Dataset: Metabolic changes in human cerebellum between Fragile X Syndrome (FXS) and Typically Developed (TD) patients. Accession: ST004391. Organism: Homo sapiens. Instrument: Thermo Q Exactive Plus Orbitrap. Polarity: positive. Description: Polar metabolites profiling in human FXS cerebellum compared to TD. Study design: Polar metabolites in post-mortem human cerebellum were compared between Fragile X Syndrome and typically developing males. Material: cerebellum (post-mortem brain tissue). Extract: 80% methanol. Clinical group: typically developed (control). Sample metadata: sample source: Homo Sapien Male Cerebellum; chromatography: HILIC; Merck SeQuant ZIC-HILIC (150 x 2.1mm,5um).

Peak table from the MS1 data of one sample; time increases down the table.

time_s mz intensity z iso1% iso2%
359 175.108 7.5e4 - - -
359 269.113 4.7e4 - - -
359 200.201 3.5e4 - - -
359 180.159 3.4e4 - - -
359 290.994 3.0e4 - - -
359 369.428 2.3e4 - - -
359 264.085 2.2e4 - - -
359 149.060 2.1e4 - - -
361 75.027 6.2e4 - - -
361 225.196 3.9e4 - - -
361 221.074 3.0e4 - - -
361 122.072 2.9e4 - - -
361 266.102 2.9e4 - - -
361 287.081 2.5e4 - - -
361 168.123 2.4e4 - - -
362 246.108 3.4e5 - - -
362 144.066 1.6e5 - - -
362 134.081 5.5e4 - - -
362 250.140 4.1e4 - - -
362 709.516 4.1e4 - - -
362 179.049 3.5e4 - - -
362 199.064 2.7e4 - - -
364 139.050 2.0e5 - - -
364 119.016 1.6e5 - - -
364 178.086 1.1e5 - - -
364 96.045 8.1e4 - - -
364 170.970 7.8e4 - - -
364 186.944 4.0e4 - - -
364 220.012 4.0e4 - - -
364 207.080 3.2e4 - - -
364 127.123 2.8e4 - - -
364 264.979 2.4e4 - - -
364 98.985 2.3e4 - - -
365 186.113 2.5e5 - - -
365 112.051 1.1e5 - - -
365 136.043 4.1e4 - - -
365 105.045 3.4e4 - - -
365 217.155 2.8e4 - - -
365 121.040 2.5e4 - - -
365 160.116 2.1e4 - - -
